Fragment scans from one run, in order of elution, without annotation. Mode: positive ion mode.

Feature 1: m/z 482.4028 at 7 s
| m/z | rel. int. |
|---|---|
| 89.0585 | 133 |
| 133.0859 | 172 |
| 177.1135 | 45 |
| 177.1249 | 21 |
| 221.1365 | 23 |
| 224.0692 | 15 |
| 239.1432 | 32 |
| 282.2776 | 26 |
| 283.1761 | 722 |
| 299.0884 | 27 |
| 394.8220 | 41 |
| 447.1110 | 22 |
| 465.1399 | 78 |
| 465.3551 | 39 |
| 465.3825 | 345 |
| 482.4037 | 999 |

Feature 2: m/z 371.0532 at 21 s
| m/z | rel. int. |
|---|---|
| 116.9585 | 194 |
| 129.0471 | 51 |
| 195.0219 | 188 |
| 268.2477 | 845 |
| 297.2372 | 310 |
| 317.0388 | 999 |

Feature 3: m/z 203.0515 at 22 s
| m/z | rel. int. |
|---|---|
| 82.9456 | 26 |
| 84.0831 | 18 |
| 96.9223 | 147 |
| 113.9480 | 32 |
| 113.9592 | 11 |
| 120.9672 | 234 |
| 203.0531 | 999 |

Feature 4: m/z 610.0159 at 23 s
| m/z | rel. int. |
|---|---|
| 112.8963 | 999 |
| 114.8939 | 519 |
| 136.9389 | 456 |
| 208.0117 | 172 |
| 218.9458 | 220 |
| 262.7507 | 225 |
| 268.8330 | 485 |
| 270.8217 | 98 |
| 270.8351 | 130 |
| 276.8971 | 247 |
| 278.9013 | 132 |
| 286.8017 | 151 |
| 292.8764 | 999 |
| 294.8740 | 374 |
| 294.8900 | 153 |
| 300.9487 | 103 |
| 315.9651 | 141 |
| 322.7115 | 142 |
| 338.6859 | 109 |
| 344.7451 | 147 |
| 355.0796 | 224 |
| 355.9916 | 150 |
| 366.8031 | 152 |
| 413.7946 | 161 |
| 429.7635 | 247 |
| 453.8027 | 169 |
| 459.8808 | 298 |
| 460.6926 | 319 |
| 490.9960 | 286 |
| 508.7530 | 134 |
| 511.7610 | 404 |
| 511.9181 | 135 |
| 511.9437 | 135 |
| 514.8698 | 135 |
| 527.7371 | 205 |
| 535.8226 | 184 |

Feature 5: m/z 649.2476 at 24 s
| m/z | rel. int. |
|---|---|
| 112.8961 | 136 |
| 114.8930 | 92 |
| 136.9421 | 146 |
| 138.9419 | 53 |
| 207.0094 | 62 |
| 218.9438 | 119 |
| 231.1085 | 66 |
| 234.9137 | 53 |
| 236.9138 | 53 |
| 255.1108 | 41 |
| 268.8261 | 80 |
| 283.1073 | 44 |
| 292.8733 | 207 |
| 294.8737 | 192 |
| 296.8707 | 59 |
| 299.1384 | 181 |
| 301.1198 | 110 |
| 302.9492 | 60 |
| 316.9151 | 92 |
| 319.1315 | 51 |
| 332.8902 | 63 |
| 386.9547 | 68 |
| 466.9419 | 87 |
| 468.7831 | 137 |
| 469.1586 | 50 |
| 484.9223 | 51 |
| 490.9704 | 51 |
| 513.2074 | 98 |
| 531.2205 | 79 |
| 548.8114 | 68 |
| 550.7958 | 149 |
| 566.9377 | 41 |
| 586.7933 | 42 |
| 595.2166 | 42 |
| 632.2446 | 58 |
| 649.2456 | 999 |

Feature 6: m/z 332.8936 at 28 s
| m/z | rel. int. |
|---|---|
| 136.9398 | 999 |
| 234.9166 | 699 |
| 332.8943 | 158 |

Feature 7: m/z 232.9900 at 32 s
| m/z | rel. int. |
|---|---|
| 100.0748 | 7 |
| 133.0639 | 9 |
| 150.9811 | 55 |
| 151.1230 | 50 |
| 232.9931 | 999 |

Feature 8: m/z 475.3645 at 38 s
| m/z | rel. int. |
|---|---|
| 59.0630 | 830 |
| 60.0655 | 171 |
| 100.1135 | 71 |
| 119.0886 | 23 |
| 135.0798 | 25 |
| 302.1800 | 40 |
| 376.2586 | 807 |
| 416.2101 | 71 |
| 419.2239 | 23 |
| 458.2199 | 61 |
| 473.7601 | 38 |
| 475.3646 | 999 |

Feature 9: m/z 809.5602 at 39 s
| m/z | rel. int. |
|---|---|
| 376.2617 | 114 |
| 377.2630 | 173 |
| 378.2625 | 94 |
| 393.2836 | 119 |
| 394.2855 | 116 |
| 395.2861 | 103 |
| 434.3112 | 999 |
| 437.1952 | 25 |
| 453.1704 | 67 |
| 809.5670 | 47 |

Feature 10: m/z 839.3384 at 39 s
| m/z | rel. int. |
|---|---|
| 425.1350 | 289 |
| 453.1652 | 999 |
| 839.3341 | 121 |

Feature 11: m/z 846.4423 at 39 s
| m/z | rel. int. |
|---|---|
| 119.0858 | 108 |
| 135.0808 | 29 |
| 281.1375 | 64 |
| 415.2098 | 999 |
| 432.2367 | 459 |
| 846.4377 | 180 |

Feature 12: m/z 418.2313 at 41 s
| m/z | rel. int. |
|---|---|
| 91.0605 | 22 |
| 92.0585 | 22 |
| 103.0570 | 47 |
| 105.0716 | 83 |
| 118.0756 | 50 |
| 119.0866 | 999 |
| 120.0895 | 843 |
| 121.0925 | 267 |
| 122.1002 | 115 |
| 129.0558 | 118 |
| 131.0563 | 40 |
| 135.0794 | 87 |
| 136.0758 | 27 |
| 136.0873 | 27 |
| 137.0885 | 54 |
| 147.0627 | 56 |
| 358.1795 | 22 |
| 359.1096 | 65 |
| 383.1954 | 90 |
| 401.1952 | 466 |
| 401.2116 | 138 |
| 401.2293 | 69 |
| 401.2880 | 69 |
| 403.1938 | 23 |

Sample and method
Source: Homo sapiens
Sample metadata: clinical group: healthy control; method: positive mode QTOF; material: fasted plasma
Study: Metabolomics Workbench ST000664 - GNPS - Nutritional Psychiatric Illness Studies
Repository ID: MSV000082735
